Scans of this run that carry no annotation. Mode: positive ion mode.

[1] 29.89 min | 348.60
strong (>30%): 81.0672 107.0455 107.0484 107.0833 109.0975 119.0836 119.0867 121.1005 133.0991 145.1006 159.1129 256.1188 256.1233 336.1964

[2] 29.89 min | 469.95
strong (>30%): 89.0578 236.1482 435.3274 437.3303 439.2967 445.2961 445.3080 445.3139 453.3010 456.3579 456.3639 456.3729 459.2506 467.2670

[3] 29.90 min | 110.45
strong (>30%): 57.9337 59.9284
medium (5-30%): 55.9338 58.0641 59.0729 62.9277 71.9284 72.9356 77.0358 77.0382 91.0536 98.9598
weak (<5%): 64.9256 83.9375

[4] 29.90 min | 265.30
strong (>30%): 55.0521 57.0682 105.0692 107.0848 119.0836 119.0867 128.0588 131.0822 133.0991 145.0972 157.0971 171.1164 256.2941 256.3009

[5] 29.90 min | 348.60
strong (>30%): 105.0663 107.0455 107.0833 109.0960 109.1004 119.0852 121.0990 123.1173 145.0972 147.1132 159.1130 256.1166 256.1256 336.1166

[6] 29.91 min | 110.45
strong (>30%): 57.9337 59.9295
medium (5-30%): 55.9338 58.0641 59.0719 62.9277 71.9272 72.9356 77.0370 98.9598
weak (<5%): 64.9256 81.9354 83.9375 91.0522

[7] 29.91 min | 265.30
strong (>30%): 57.0682 91.0522 95.0826 95.0867 105.0663 119.0821 119.0852 131.0806 143.0834 145.0972 157.0971 157.1006 159.1130 256.2964

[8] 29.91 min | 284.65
strong (>30%): 55.0521 57.0682 57.0703 69.0689 69.0712 81.0685 83.0856 95.0853 105.0692 107.0819 107.0848 133.1007 145.0989 282.2779

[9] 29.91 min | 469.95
strong (>30%): 445.3081 445.3140
medium (5-30%): 89.0565 133.0813 133.0845 236.1396 236.1461 445.2844 445.3288 446.3070 446.3130 446.3219 449.2600 459.2868

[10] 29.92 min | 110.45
strong (>30%): 57.9337 59.9296
medium (5-30%): 55.9328 58.0641 59.0719 62.9277 71.9273 72.9357 77.0371 91.0523 98.9599
weak (<5%): 64.9246 67.9337 79.0524

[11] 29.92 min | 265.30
strong (>30%): 55.0532 57.0693 91.0523 95.0840 105.0664 105.0692 107.0834 119.0837 131.0839 145.0990 157.0989 159.1131 171.1183 256.2965

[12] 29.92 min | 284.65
strong (>30%): 55.0522 55.0543 57.0682 69.0677 81.0685 83.0844 83.0882 95.0826 105.0692 107.0819 109.1005 121.0991 212.0330 282.2781

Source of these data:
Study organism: Water
Material: river water passive sampler extract
Method: in-house method, reversed-phase LC-HRMS
Accession: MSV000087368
